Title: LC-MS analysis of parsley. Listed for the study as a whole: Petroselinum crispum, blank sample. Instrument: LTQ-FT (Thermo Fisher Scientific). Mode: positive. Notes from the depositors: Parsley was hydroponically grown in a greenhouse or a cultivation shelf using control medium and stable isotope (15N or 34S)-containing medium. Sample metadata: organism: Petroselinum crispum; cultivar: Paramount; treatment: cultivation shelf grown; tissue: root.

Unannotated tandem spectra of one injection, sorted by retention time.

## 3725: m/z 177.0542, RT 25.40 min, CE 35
strong (>30%): 144.931

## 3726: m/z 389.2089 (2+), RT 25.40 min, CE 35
strong (>30%): 379.349
medium (5-30%): 162.866 176.982 190.131 320.930 338.835 380.345
weak (<5%): 144.996 203.201 320.261

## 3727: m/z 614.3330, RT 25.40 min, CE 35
strong (>30%): 377.348 450.857 452.463 481.064 522.898 532.940 555.009 563.215 578.434 596.361

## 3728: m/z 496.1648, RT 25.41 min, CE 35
strong (>30%): 267.054 302.957 320.335 321.016 339.048 356.195
medium (5-30%): 162.798 207.105 338.349 478.584

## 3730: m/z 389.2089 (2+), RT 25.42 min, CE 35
strong (>30%): 379.325
medium (5-30%): 162.899 177.100 190.173 320.325 320.948 338.869 380.378
weak (<5%): 145.033 203.206

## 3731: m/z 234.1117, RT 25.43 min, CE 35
strong (>30%): 176.995
weak (<5%): 192.916 219.018

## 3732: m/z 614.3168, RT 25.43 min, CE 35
strong (>30%): 244.136 306.114 359.296 499.331 548.142 551.505 555.960 564.260 570.211 596.306

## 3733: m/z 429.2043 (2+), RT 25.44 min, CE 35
strong (>30%): 379.411
medium (5-30%): 162.913 177.003 190.074 203.212 266.978 320.907
weak (<5%): 144.874 338.850 340.869

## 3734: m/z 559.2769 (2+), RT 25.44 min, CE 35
strong (>30%): 397.125 484.339 529.154 541.376
medium (5-30%): 193.177 301.320 322.395 359.343 379.403 475.829

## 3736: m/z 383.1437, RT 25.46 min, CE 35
strong (>30%): 263.081 365.166
medium (5-30%): 203.071 217.136 221.041 245.053 347.188 348.216
weak (<5%): 227.138 308.256

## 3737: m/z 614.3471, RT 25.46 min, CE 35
strong (>30%): 322.888 438.102 452.212 467.061 486.122 524.160 570.092 595.885
medium (5-30%): 276.026 568.013

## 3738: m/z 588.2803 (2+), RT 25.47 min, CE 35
strong (>30%): 379.309 389.293 570.360 571.474
medium (5-30%): 373.048 395.248 418.177 426.336 500.067 579.581

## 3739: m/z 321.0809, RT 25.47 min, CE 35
strong (>30%): 144.918 162.898 275.014 303.140
medium (5-30%): 126.990 158.976 177.056 236.095 250.286 285.112

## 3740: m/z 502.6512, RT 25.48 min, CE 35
strong (>30%): 326.120 341.332 369.071 441.323 455.798 484.476 485.458
medium (5-30%): 383.285 412.791 450.023

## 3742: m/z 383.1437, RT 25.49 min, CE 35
strong (>30%): 263.081 365.186
medium (5-30%): 203.066 217.134 221.082 245.171 347.173 348.192
weak (<5%): 227.028 329.141

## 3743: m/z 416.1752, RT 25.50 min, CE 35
strong (>30%): 320.863 321.987 338.932 339.981
weak (<5%): 153.067 163.863 224.047 304.029 352.283 398.220

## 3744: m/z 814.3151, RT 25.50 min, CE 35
strong (>30%): 234.029 347.078 379.440 566.766 606.373 642.430 651.298 694.856

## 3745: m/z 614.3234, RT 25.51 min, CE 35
strong (>30%): 438.090 452.487 506.436 570.297 596.003
medium (5-30%): 244.179 355.271 370.656 415.740 531.192

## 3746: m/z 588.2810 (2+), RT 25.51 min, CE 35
strong (>30%): 287.128 359.201 379.328 389.189 454.197 456.233 484.345 558.136 569.436 570.274

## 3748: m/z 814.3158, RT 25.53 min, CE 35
strong (>30%): 289.738 387.410 591.701 606.221 694.328 748.930
medium (5-30%): 610.125 651.505 667.434 679.288

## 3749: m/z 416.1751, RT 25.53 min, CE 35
strong (>30%): 321.974 338.914 339.988
medium (5-30%): 320.325 320.987 399.280 399.966
weak (<5%): 162.970 357.049 407.908

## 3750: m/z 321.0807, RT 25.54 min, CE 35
strong (>30%): 126.965 144.987 162.897 275.121 303.164
medium (5-30%): 184.214 250.215 284.803 289.186 304.283

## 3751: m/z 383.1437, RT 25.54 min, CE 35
strong (>30%): 264.213 366.233
medium (5-30%): 204.169 222.172 246.224 263.171 348.204 349.179 365.220
weak (<5%): 221.053

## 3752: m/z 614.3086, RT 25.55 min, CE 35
strong (>30%): 243.827 353.318 371.219 460.345 463.111 595.808 596.560
medium (5-30%): 434.466 467.969 491.219

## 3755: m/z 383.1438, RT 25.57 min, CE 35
strong (>30%): 264.192 366.234
medium (5-30%): 204.110 222.176 246.126 263.177 348.200 349.166
weak (<5%): 330.289 365.292

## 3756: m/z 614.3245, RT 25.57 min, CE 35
strong (>30%): 420.804 434.232 441.457 452.289 481.557 484.199 485.420 506.544 593.551 596.352

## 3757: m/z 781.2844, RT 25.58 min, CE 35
strong (>30%): 437.919 450.954 575.650 605.068 619.084 648.449 652.259
medium (5-30%): 559.092 571.574 608.297

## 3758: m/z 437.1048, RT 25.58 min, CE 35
strong (>30%): 261.064 391.048
medium (5-30%): 289.207 290.187 305.230 392.214 418.337 419.183
weak (<5%): 349.278 379.214

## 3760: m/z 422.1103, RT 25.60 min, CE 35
strong (>30%): 171.000 260.041
medium (5-30%): 245.107 404.113
weak (<5%): 142.991 246.119 275.144 302.203 386.238

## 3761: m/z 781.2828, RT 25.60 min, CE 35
strong (>30%): 450.388 516.626 563.166 600.485 676.481
